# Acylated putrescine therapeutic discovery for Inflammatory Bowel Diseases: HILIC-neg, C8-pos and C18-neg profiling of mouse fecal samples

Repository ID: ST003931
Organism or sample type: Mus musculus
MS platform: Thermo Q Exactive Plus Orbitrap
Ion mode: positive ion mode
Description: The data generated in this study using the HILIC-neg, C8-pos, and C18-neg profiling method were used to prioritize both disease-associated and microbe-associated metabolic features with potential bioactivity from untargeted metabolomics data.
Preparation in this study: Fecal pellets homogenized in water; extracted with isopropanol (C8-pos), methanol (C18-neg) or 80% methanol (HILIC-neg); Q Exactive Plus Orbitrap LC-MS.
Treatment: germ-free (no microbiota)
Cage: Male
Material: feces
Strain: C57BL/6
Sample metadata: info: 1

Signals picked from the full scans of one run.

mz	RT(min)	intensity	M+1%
331.224	4.52	7.0e5	22
679.481	4.52	2.7e5	-
495.327	4.52	2.7e5	20
340.284	4.52	2.1e5	25
404.337	4.52	2.5e5	26
450.357	4.52	2.4e5	29
441.320	4.53	5.3e5	25
227.127	4.53	3.8e5	-
548.406	4.53	4.8e5	-
463.302	4.53	2.4e5	33
237.075	4.54	1.0e6	-
494.324	4.54	9.2e5	-
349.180	4.54	5.8e5	-
371.162	4.54	4.2e5	22
419.276	4.54	3.2e5	-
584.379	4.54	2.5e5	-
252.045	4.54	2.5e5	-
549.379	4.54	2.3e5	39
237.163	4.55	4.3e5	-
313.273	4.55	7.6e5	-
390.297	4.55	5.1e5	-
312.326	4.56	1.3e6	23
527.366	4.56	3.1e5	56
368.316	4.57	6.0e5	24
701.371	4.57	5.0e5	43
637.430	4.57	4.7e5	75
766.530	4.57	2.1e5	50
678.478	4.58	7.4e5	-
449.153	4.58	5.5e5	-
696.416	4.58	4.0e5	42
596.415	4.58	3.0e5	41
577.373	4.58	3.3e5	41
344.315	4.59	5.8e5	22
238.067	4.59	4.8e5	-
661.443	4.60	2.1e5	53
482.324	4.61	7.5e5	26
309.240	4.61	3.3e5	16
652.455	4.62	3.1e5	82
660.941	4.62	2.6e5	-
422.324	4.63	2.8e5	-
439.364	4.63	2.7e5	29
382.331	4.63	2.1e5	-
251.046	4.63	1.3e6	11
586.415	4.63	9.4e5	27
609.432	4.63	2.6e5	-
630.441	4.63	5.8e5	70
586.917	4.64	6.2e5	41
608.428	4.65	9.1e5	58
573.302	4.65	6.5e5	30
683.455	4.65	2.6e5	43
564.402	4.65	1.3e6	56
498.363	4.65	9.6e5	19
555.292	4.65	9.2e5	34
346.331	4.65	3.6e5	25
542.389	4.66	1.2e6	57
595.284	4.66	2.2e5	29
520.375	4.66	6.2e5	63
682.953	4.66	3.8e5	-
409.342	4.66	3.5e5	26
391.224	4.67	1.2e6	27
401.246	4.67	6.3e5	-
498.865	4.67	6.0e5	30
410.306	4.67	5.7e5	-
269.247	4.67	5.1e5	-
656.435	4.67	4.3e5	-
677.495	4.67	4.1e5	-
314.268	4.67	2.4e5	-
419.256	4.67	2.1e5	39
396.291	4.67	1.0e6	-
279.231	4.67	3.6e5	23
684.484	4.67	3.5e5	-
735.496	4.67	2.2e5	52
685.481	4.68	1.2e6	54
329.249	4.68	3.3e5	-
457.239	4.68	2.6e5	34
229.216	4.68	9.9e5	16
630.510	4.68	8.9e5	39
680.526	4.68	6.7e5	49
387.205	4.68	5.9e5	-
243.210	4.68	5.8e5	22
393.221	4.68	5.2e5	-
721.552	4.68	3.3e5	55
384.259	4.68	3.2e5	22
634.471	4.68	3.1e5	-
395.295	4.68	2.7e5	-
369.241	4.68	2.4e5	-
629.513	4.68	2.1e5	-
671.536	4.69	4.5e5	33
345.279	4.69	4.0e5	-
342.212	4.69	3.7e5	-
452.284	4.69	3.5e5	-
401.220	4.69	3.2e5	22
455.192	4.69	3.2e5	-
653.476	4.69	3.1e5	43
243.231	4.69	2.7e5	-
365.246	4.69	2.6e5	-
644.526	4.69	2.3e5	67
359.295	4.69	3.9e5	-
343.264	4.69	2.8e5	-
657.442	4.69	2.4e5	58
543.324	4.70	7.1e5	-
351.231	4.70	6.9e5	-
578.399	4.70	2.9e5	-
427.266	4.70	2.8e5	-
556.441	4.71	4.8e5	-
512.415	4.71	1.1e6	32
328.320	4.71	5.4e5	-
292.284	4.71	2.2e5	-
363.310	4.72	5.3e5	-
379.237	4.72	3.2e5	31
568.340	4.72	2.9e5	-
350.303	4.72	2.9e5	-
407.336	4.72	2.1e5	-
672.416	4.72	2.1e5	-
363.250	4.72	4.0e5	33
275.258	4.72	8.9e5	18
336.310	4.72	7.8e5	19
319.284	4.72	5.5e5	-
556.386	4.72	3.9e5	60
426.357	4.73	1.2e6	28
283.263	4.74	4.1e5	-
666.951	4.74	4.0e5	-
645.464	4.74	2.5e5	66
809.515	4.74	2.2e5	-
302.937	4.74	2.1e5	-
653.495	4.74	3.1e5	40
690.463	4.75	2.5e5	57
428.336	4.75	6.5e5	32
666.450	4.75	6.0e5	26
472.363	4.75	5.6e5	-
456.331	4.75	3.1e5	36
523.245	4.76	9.9e5	30
584.394	4.76	3.2e5	36
467.278	4.76	2.9e5	-
480.309	4.76	2.7e5	-
569.339	4.76	5.5e5	29
484.326	4.76	3.3e5	-
558.378	4.76	3.3e5	33
527.316	4.77	4.3e5	-
511.285	4.77	4.2e5	-
586.394	4.77	4.1e5	35
689.961	4.77	3.6e5	-
360.310	4.77	2.8e5	27
377.246	4.77	2.4e5	23
237.221	4.77	9.5e5	20
600.467	4.77	2.6e5	-
288.921	4.77	2.6e5	-
367.224	4.78	4.9e5	24
346.295	4.78	4.4e5	25
312.261	4.78	4.4e5	-
681.475	4.78	3.3e5	-
564.332	4.79	4.4e5	-
659.963	4.79	3.7e5	-
358.240	4.80	1.2e6	22
363.196	4.80	3.1e5	-
421.340	4.80	2.3e5	-
659.462	4.80	5.7e5	32
399.357	4.80	4.8e5	24
312.362	4.80	3.5e5	26
593.423	4.81	1.1e6	67
615.436	4.81	9.5e5	61
637.449	4.81	8.0e5	65
385.178	4.81	2.5e5	-
252.045	4.81	2.4e5	-
681.976	4.81	2.1e5	52
527.384	4.81	5.6e5	61
571.410	4.82	1.1e6	61
596.415	4.82	2.2e5	33
711.974	4.82	3.3e5	79
549.397	4.84	5.4e5	59
449.153	4.85	5.0e5	-
478.328	4.86	2.5e5	-
410.374	4.87	4.9e5	17
402.215	4.87	2.3e5	-
586.308	4.87	8.6e5	30
534.295	4.87	5.5e5	30
580.292	4.87	4.2e5	24
674.485	4.88	2.6e5	-
314.341	4.89	9.1e5	21
408.344	4.90	8.4e5	-
629.432	4.90	2.6e5	-
652.471	4.90	2.6e5	34
674.987	4.90	2.3e5	-
718.982	4.91	3.7e5	68
409.348	4.91	2.1e5	-
376.318	4.92	9.7e5	-
695.471	4.92	6.7e5	63
612.410	4.92	2.4e5	-
419.236	4.92	2.3e5	-
285.221	4.92	2.1e5	-
403.262	4.92	1.0e6	-
280.263	4.92	6.3e5	-
585.407	4.92	3.8e5	61
370.273	4.92	2.1e5	24
607.420	4.93	3.1e5	-
417.278	4.93	4.0e5	24
717.483	4.93	2.6e5	-
710.496	4.94	2.4e5	-
374.362	4.94	4.5e5	-
520.339	4.94	2.5e5	-
421.272	4.95	1.3e6	-
693.526	4.95	3.9e5	-
508.227	4.95	2.4e5	-
701.512	4.95	3.6e5	-
430.332	4.95	2.6e5	-
509.270	4.96	5.4e5	40
747.592	4.96	4.0e5	-
575.211	4.96	3.9e5	-
505.318	4.96	3.1e5	-
225.221	4.96	2.7e5	-
757.539	4.96	2.5e5	-
749.591	4.96	9.0e5	-
420.310	4.96	5.9e5	34
1096.838	4.96	3.7e5	63
699.536	4.96	2.9e5	-
589.226	4.96	2.8e5	-
413.305	4.96	2.6e5	-
403.283	4.96	2.5e5	-
445.253	4.96	1.1e6	-
696.557	4.96	6.0e5	48
737.582	4.96	5.1e5	-
774.602	4.96	4.9e5	-
395.236	4.96	3.3e5	-
273.205	4.96	3.2e5	-
255.195	4.96	2.7e5	-
556.906	4.96	2.4e5	-
359.314	4.96	2.1e5	-
507.223	4.97	1.1e6	-
334.294	4.97	9.7e5	25
740.995	4.97	5.2e5	76
521.239	4.97	4.6e5	-
243.159	4.97	3.5e5	-
411.326	4.97	1.0e6	-
430.389	4.97	6.3e5	-
425.265	4.97	5.1e5	-
229.143	4.97	4.1e5	-
259.190	4.97	3.9e5	-
299.221	4.97	3.4e5	-
333.299	4.97	3.4e5	-
271.190	4.97	3.4e5	-
297.242	4.97	2.8e5	-
283.262	4.97	2.7e5	-
369.300	4.97	2.7e5	-
403.304	4.97	2.4e5	-
614.482	4.97	2.3e5	-
793.512	4.98	1.3e6	36
717.546	4.98	1.1e6	38
504.315	4.98	1.0e6	-
453.252	4.98	9.6e5	28
755.502	4.98	6.2e5	-
439.382	4.98	4.8e5	-
601.434	4.98	4.1e5	-
777.605	4.98	3.9e5	-
392.313	4.98	3.8e5	-
285.205	4.98	3.7e5	-
570.457	4.98	3.5e5	-
245.763	4.98	3.5e5	-
446.257	4.98	3.2e5	-
807.528	4.98	3.2e5	-
716.550	4.98	3.1e5	-
269.211	4.98	3.0e5	-
462.243	4.98	2.9e5	-
761.510	4.98	2.7e5	-
750.594	4.98	2.4e5	-
313.237	4.98	2.2e5	-
391.284	4.98	7.2e5	-
416.317	4.98	6.7e5	-
596.416	4.98	4.4e5	-
319.262	4.98	3.3e5	-
247.242	4.98	3.1e5	-
752.584	4.98	2.8e5	-
241.179	4.98	2.7e5	-
444.312	4.98	2.6e5	-
688.483	4.99	3.9e5	121
266.255	4.99	3.9e5	-
1095.837	4.99	2.2e5	-
776.602	4.99	1.0e6	-
377.246	4.99	9.1e5	-
666.469	4.99	8.0e5	89
350.326	4.99	6.5e5	-
440.239	4.99	5.2e5	-
756.505	4.99	3.7e5	-
384.346	4.99	2.7e5	-
319.299	4.99	2.7e5	-
400.313	4.99	2.3e5	-
231.159	4.99	2.1e5	-
644.457	5.00	1.3e6	59
379.283	5.00	1.1e6	29
394.243	5.00	1.0e6	-
396.310	5.00	6.8e5	-
388.332	5.00	4.3e5	-
483.408	5.00	3.6e5	-
400.377	5.00	3.1e5	-
742.536	5.00	2.5e5	-
392.286	5.00	2.4e5	-
399.248	5.00	2.6e5	-
710.998	5.00	2.6e5	-
622.945	5.00	1.1e6	-
377.325	5.00	3.7e5	-
422.275	5.00	3.7e5	-
482.404	5.01	1.0e6	-
600.431	5.01	1.0e6	85
526.430	5.01	5.2e5	43
395.355	5.01	3.5e5	-
462.297	5.01	3.1e5	-
578.418	5.02	6.7e5	52
556.405	5.03	4.2e5	-
419.236	5.03	2.4e5	-
300.289	5.03	1.3e6	22
328.266	5.04	8.5e5	-
658.453	5.04	2.4e5	81
346.277	5.04	6.8e5	-
289.273	5.04	3.7e5	-
404.265	5.04	3.4e5	-
614.930	5.04	2.8e5	-
343.284	5.04	5.8e5	24
372.347	5.04	3.0e5	27
365.266	5.05	5.5e5	-
402.267	5.05	5.2e5	-
371.100	5.05	3.9e5	31
377.298	5.05	2.1e5	-
325.273	5.05	2.1e5	-
385.166	5.06	5.4e5	22
279.231	5.06	3.7e5	19
368.259	5.06	3.3e5	-
403.262	5.07	1.3e6	-
301.213	5.07	1.1e6	22
480.308	5.07	1.1e6	28
317.178	5.07	1.1e6	21
323.195	5.07	8.5e5	-
320.258	5.07	3.7e5	27
703.506	5.07	2.4e5	82
725.523	5.07	2.2e5	84
724.491	5.07	3.9e5	75
470.349	5.07	3.6e5	-
617.384	5.07	3.1e5	48
453.153	5.07	2.6e5	-
391.182	5.08	2.9e5	25
257.261	5.08	2.3e5	-
521.141	5.08	2.1e5	26
595.402	5.08	2.0e5	-
748.003	5.08	2.5e5	-
469.345	5.08	1.2e6	-
511.519	5.08	1.1e6	34
428.373	5.09	6.4e5	26
681.493	5.09	2.3e5	-
491.327	5.09	8.6e5	-
287.305	5.09	6.6e5	-
533.501	5.09	5.3e5	34
748.505	5.09	2.1e5	61
614.428	5.10	3.0e5	-
294.219	5.10	2.3e5	-
354.336	5.10	6.6e5	23
492.330	5.11	2.6e5	-
449.153	5.11	2.7e5	31
296.219	5.12	6.1e5	-
608.522	5.13	9.4e5	36
427.281	5.13	2.9e5	35
427.303	5.13	2.8e5	32
270.279	5.14	9.2e5	19
770.016	5.14	2.9e5	68
600.324	5.15	2.6e5	-
594.307	5.15	2.2e5	-
673.478	5.15	8.5e5	77
695.992	5.16	5.2e5	17
717.503	5.16	3.7e5	-
484.347	5.16	2.6e5	-
469.672	5.16	2.7e5	-
739.516	5.17	2.6e5	-
502.326	5.17	2.4e5	-
513.680	5.17	2.2e5	-
379.261	5.18	1.2e6	22
629.451	5.18	8.4e5	33
349.237	5.18	2.2e5	27
315.231	5.18	2.1e5	30
651.464	5.18	1.1e6	86
266.172	5.18	4.2e5	-
393.278	5.18	3.8e5	-
680.486	5.18	2.6e5	-
297.278	5.18	2.4e5	-
468.308	5.18	2.1e5	-
700.588	5.19	1.2e6	59
421.252	5.19	1.1e6	25
483.223	5.19	7.5e5	-
583.323	5.19	7.0e5	-
338.341	5.19	5.7e5	-
695.490	5.19	5.4e5	56
485.270	5.19	5.0e5	-
403.281	5.19	4.7e5	-
397.272	5.19	4.4e5	-
708.542	5.19	4.1e5	-
723.553	5.19	2.7e5	-
674.483	5.19	2.6e5	-
586.538	5.19	2.4e5	-
438.243	5.19	2.0e5	-
607.439	5.19	6.3e5	-
652.467	5.19	4.1e5	-
699.590	5.19	4.0e5	-
551.210	5.19	4.0e5	-
751.529	5.19	3.5e5	-
